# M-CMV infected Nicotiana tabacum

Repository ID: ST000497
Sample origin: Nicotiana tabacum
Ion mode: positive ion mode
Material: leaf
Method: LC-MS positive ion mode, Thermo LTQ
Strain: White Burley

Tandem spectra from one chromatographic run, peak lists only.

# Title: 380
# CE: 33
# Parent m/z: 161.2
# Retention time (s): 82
Peak m/z, RA [%]
105.9, 3.72
106.9, 28.30
118.1, 3.18
131.9, 97.51
143.3, 4.96
143.9, 100.00
144.9, 6.18
161.1, 8.44

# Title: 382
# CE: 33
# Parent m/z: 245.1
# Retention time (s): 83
Peak m/z, RA [%]
112.9, 100.00

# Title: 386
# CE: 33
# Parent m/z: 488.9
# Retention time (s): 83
Peak m/z, RA [%]
245.1, 100.00
470.2, 3.45

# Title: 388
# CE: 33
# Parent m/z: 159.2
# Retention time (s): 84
Peak m/z, RA [%]
101.9, 1.37
118.1, 3.16
130.1, 0.53
131.0, 0.92
132.0, 1.56
139.9, 1.59
140.9, 3.46
142.0, 0.89
144.0, 0.78
159.1, 100.00

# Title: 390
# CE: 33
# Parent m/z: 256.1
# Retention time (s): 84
Peak m/z, RA [%]
238.5, 17.43
239.1, 100.00

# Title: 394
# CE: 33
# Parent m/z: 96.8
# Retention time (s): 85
Peak m/z, RA [%]
69.0, 0.67
96.9, 100.00

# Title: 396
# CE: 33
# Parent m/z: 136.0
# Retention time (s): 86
Peak m/z, RA [%]
88.9, 14.92
107.0, 5.24
118.9, 100.00
135.9, 58.69

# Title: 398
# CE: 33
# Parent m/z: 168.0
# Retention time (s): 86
Peak m/z, RA [%]
126.0, 56.98
150.1, 4.24
151.0, 100.00
152.0, 4.17
168.1, 3.40

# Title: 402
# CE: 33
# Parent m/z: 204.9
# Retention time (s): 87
Peak m/z, RA [%]
148.9, 4.81
169.1, 9.32
170.1, 23.43
186.0, 38.72
187.1, 79.83
188.0, 100.00

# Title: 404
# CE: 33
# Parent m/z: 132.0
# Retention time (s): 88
Peak m/z, RA [%]
85.9, 100.00
132.0, 7.62

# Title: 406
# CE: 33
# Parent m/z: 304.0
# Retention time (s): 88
Peak m/z, RA [%]
132.1, 4.33
199.1, 19.43
214.1, 3.40
285.7, 6.09
286.4, 21.06
287.1, 100.00

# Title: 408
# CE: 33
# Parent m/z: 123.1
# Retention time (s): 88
Peak m/z, RA [%]
104.9, 0.67
123.0, 100.00

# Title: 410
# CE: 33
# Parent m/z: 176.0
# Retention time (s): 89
Peak m/z, RA [%]
130.0, 100.00
158.1, 3.59
159.0, 6.08

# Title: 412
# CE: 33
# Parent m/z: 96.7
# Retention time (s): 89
Peak m/z, RA [%]
69.0, 0.75
96.9, 100.00

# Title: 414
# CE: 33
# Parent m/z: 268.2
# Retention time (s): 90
Peak m/z, RA [%]
88.9, 3.55
136.0, 100.00
137.0, 3.05
150.0, 7.33
250.7, 4.96

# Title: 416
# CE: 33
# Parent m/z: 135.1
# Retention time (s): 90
Peak m/z, RA [%]
88.9, 100.00
135.0, 3.97

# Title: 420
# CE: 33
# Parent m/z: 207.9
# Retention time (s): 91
Peak m/z, RA [%]
89.0, 68.36
132.3, 5.16
133.1, 12.55
134.1, 13.33
135.2, 85.01
146.0, 21.35
147.2, 4.93
148.2, 4.58
149.0, 18.42
151.1, 8.68
157.8, 4.23
161.1, 9.47
163.1, 6.51
174.9, 9.34
176.1, 10.94
179.2, 5.87
180.2, 7.07
189.1, 100.00
190.3, 15.66
191.2, 7.72
193.1, 6.77
208.0, 4.73

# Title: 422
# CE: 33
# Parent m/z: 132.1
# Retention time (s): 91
Peak m/z, RA [%]
86.0, 100.00
131.9, 4.59

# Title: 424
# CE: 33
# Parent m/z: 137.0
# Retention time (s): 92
Peak m/z, RA [%]
89.0, 35.64
90.0, 100.00

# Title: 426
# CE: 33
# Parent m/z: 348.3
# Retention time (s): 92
Peak m/z, RA [%]
119.0, 3.28
135.9, 100.00
136.9, 5.71
152.1, 8.20
153.1, 7.81
268.1, 4.65
330.2, 30.91
331.2, 3.56

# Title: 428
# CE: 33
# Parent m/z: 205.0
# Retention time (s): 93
Peak m/z, RA [%]
132.0, 3.83
149.0, 8.69
169.0, 8.12
170.1, 30.25
186.0, 51.17
187.1, 100.00
188.1, 5.82

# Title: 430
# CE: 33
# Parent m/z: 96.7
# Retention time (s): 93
Peak m/z, RA [%]
78.9, 0.65
96.9, 100.00

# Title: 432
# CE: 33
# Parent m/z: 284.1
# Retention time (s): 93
Peak m/z, RA [%]
152.0, 100.00

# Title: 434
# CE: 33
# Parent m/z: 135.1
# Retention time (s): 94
Peak m/z, RA [%]
89.0, 100.00
135.1, 7.57

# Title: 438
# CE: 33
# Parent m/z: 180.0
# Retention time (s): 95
Peak m/z, RA [%]
132.0, 11.36
133.1, 49.39
134.0, 33.67
135.0, 6.35
146.9, 3.23
148.0, 4.70
161.1, 8.22
162.0, 12.47
163.0, 100.00

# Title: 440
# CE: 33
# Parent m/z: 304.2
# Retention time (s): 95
Peak m/z, RA [%]
199.2, 19.12
285.6, 5.62
286.9, 100.00

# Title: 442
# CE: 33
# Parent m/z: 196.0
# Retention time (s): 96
Peak m/z, RA [%]
163.1, 13.83
163.9, 100.00
177.0, 6.69
178.1, 4.97
179.1, 3.66
182.0, 4.77

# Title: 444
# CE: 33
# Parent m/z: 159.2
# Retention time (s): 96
Peak m/z, RA [%]
73.9, 0.72
83.9, 0.70
98.0, 0.79
99.0, 1.27
102.0, 4.14
103.1, 0.61
113.0, 0.70
116.0, 1.04
118.0, 3.58
119.0, 0.85
126.0, 0.55
126.9, 1.16
127.9, 0.52
130.0, 1.51
131.1, 2.02
132.0, 2.08
140.2, 3.12
141.0, 13.76
142.0, 3.40
143.1, 0.69
144.1, 1.34
159.0, 100.00

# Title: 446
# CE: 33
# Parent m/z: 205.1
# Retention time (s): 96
Peak m/z, RA [%]
149.0, 9.39
169.0, 8.73
170.1, 32.15
186.2, 61.43
187.1, 100.00
187.9, 7.32

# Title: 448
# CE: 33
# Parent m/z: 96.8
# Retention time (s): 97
Peak m/z, RA [%]
69.1, 0.52
96.9, 100.00

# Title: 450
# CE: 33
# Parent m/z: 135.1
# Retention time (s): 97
Peak m/z, RA [%]
88.9, 100.00
135.1, 10.94

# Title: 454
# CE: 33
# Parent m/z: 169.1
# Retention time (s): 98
Peak m/z, RA [%]
123.0, 27.88
151.1, 6.53
152.0, 100.00

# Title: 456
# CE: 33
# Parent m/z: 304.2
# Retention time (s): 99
Peak m/z, RA [%]
199.0, 17.57
285.3, 4.42
286.8, 100.00

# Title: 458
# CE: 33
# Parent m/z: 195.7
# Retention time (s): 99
Peak m/z, RA [%]
163.1, 24.61
163.9, 100.00
177.1, 7.92
178.0, 7.03
178.9, 3.13
181.8, 6.19

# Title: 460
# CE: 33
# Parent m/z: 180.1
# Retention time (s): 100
Peak m/z, RA [%]
131.9, 11.05
132.9, 67.14
134.1, 77.44
135.0, 12.63
148.0, 4.01
161.0, 8.38
162.1, 11.82
163.1, 100.00

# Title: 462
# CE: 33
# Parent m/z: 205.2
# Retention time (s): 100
Peak m/z, RA [%]
149.0, 11.17
169.1, 9.15
170.0, 30.49
174.0, 9.10
185.9, 41.65
187.0, 100.00
187.9, 9.20

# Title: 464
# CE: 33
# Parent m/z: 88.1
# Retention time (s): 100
Peak m/z, RA [%]
71.0, 0.90
87.9, 100.00

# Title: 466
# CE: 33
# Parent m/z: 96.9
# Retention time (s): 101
Peak m/z, RA [%]
95.9, 34.55
97.0, 100.00

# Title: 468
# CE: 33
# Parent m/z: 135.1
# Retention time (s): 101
Peak m/z, RA [%]
89.0, 100.00
135.1, 11.65

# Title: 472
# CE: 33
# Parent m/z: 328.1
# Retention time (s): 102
Peak m/z, RA [%]
130.9, 18.43
149.0, 100.00
194.1, 9.55
195.1, 16.10
291.8, 4.06
292.7, 35.16
310.1, 8.01
310.9, 26.00

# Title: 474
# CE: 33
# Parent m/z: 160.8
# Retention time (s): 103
Peak m/z, RA [%]
86.8, 4.64
88.0, 3.84
106.0, 5.22
107.0, 24.04
117.0, 3.17
118.1, 3.20
128.9, 9.51
131.9, 8.84
132.9, 3.74
142.0, 4.62
143.0, 19.37
144.0, 100.00
161.1, 10.90

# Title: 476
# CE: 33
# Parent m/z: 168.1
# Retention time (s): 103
Peak m/z, RA [%]
151.0, 100.00

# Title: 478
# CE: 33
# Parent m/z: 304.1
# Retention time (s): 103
Peak m/z, RA [%]
199.1, 19.95
286.9, 100.00

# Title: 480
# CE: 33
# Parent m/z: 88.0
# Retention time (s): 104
Peak m/z, RA [%]
70.9, 0.55
87.9, 100.00

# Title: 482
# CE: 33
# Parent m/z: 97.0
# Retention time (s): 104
Peak m/z, RA [%]
69.0, 0.53
96.9, 100.00

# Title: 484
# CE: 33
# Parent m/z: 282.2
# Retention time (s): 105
Peak m/z, RA [%]
84.9, 12.82
136.1, 24.26
162.9, 8.53
211.0, 5.17
229.0, 100.00
246.9, 42.80
264.2, 9.00
265.0, 3.68

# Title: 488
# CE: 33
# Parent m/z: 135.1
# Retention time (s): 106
Peak m/z, RA [%]
88.9, 100.00
135.1, 13.95

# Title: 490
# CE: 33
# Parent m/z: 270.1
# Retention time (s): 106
Peak m/z, RA [%]
252.9, 100.00

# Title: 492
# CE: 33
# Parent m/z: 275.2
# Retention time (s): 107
Peak m/z, RA [%]
87.9, 7.64
113.0, 5.24
146.1, 5.62
185.0, 31.91
188.1, 13.20
190.1, 7.58
191.1, 4.58
196.2, 7.03
215.1, 4.20
219.2, 4.55
228.1, 9.07
229.1, 5.37
230.2, 9.92
231.1, 6.61
232.1, 5.41
238.9, 26.66
242.1, 7.21
243.1, 6.54
256.1, 37.70
257.2, 100.00
258.0, 16.99
266.2, 8.69

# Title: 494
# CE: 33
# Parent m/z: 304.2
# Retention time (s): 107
Peak m/z, RA [%]
140.9, 4.31
185.0, 5.50
199.1, 16.67
286.8, 100.00

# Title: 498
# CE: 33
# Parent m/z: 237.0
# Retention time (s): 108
Peak m/z, RA [%]
105.9, 28.64
159.1, 12.05
163.1, 8.19
177.1, 3.44
190.2, 6.34
191.2, 3.05
193.2, 3.27
200.2, 3.14
201.2, 3.98
203.9, 4.86
205.1, 4.63
218.2, 30.00
219.2, 35.89
220.0, 100.00

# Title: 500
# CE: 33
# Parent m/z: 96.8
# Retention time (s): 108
Peak m/z, RA [%]
95.8, 50.29
96.9, 100.00

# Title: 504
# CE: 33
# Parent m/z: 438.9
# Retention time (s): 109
Peak m/z, RA [%]
174.0, 10.80
220.0, 100.00

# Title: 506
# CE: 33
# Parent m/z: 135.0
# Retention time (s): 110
Peak m/z, RA [%]
89.0, 100.00
135.1, 20.04

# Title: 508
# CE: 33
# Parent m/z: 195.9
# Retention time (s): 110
Peak m/z, RA [%]
163.0, 12.12
163.9, 100.00
177.1, 5.18
178.1, 3.42
179.1, 3.63
181.9, 4.08

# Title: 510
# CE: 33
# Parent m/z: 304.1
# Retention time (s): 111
Peak m/z, RA [%]
111.0, 3.05
199.1, 25.46
286.5, 45.36
287.1, 100.00

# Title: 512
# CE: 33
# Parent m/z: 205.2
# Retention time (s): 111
Peak m/z, RA [%]
148.9, 14.20
169.0, 8.04
170.1, 27.56
185.9, 43.46
186.9, 100.00
187.9, 8.17

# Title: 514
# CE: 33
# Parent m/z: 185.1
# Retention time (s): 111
Peak m/z, RA [%]
133.8, 100.00
166.1, 4.21
167.1, 10.44
168.1, 5.84

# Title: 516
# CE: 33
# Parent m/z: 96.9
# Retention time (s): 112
Peak m/z, RA [%]
95.9, 53.66
96.9, 100.00

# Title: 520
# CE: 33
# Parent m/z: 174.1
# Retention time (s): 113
Peak m/z, RA [%]
126.1, 10.86
127.1, 63.53
128.1, 100.00
156.1, 4.76
157.0, 4.39
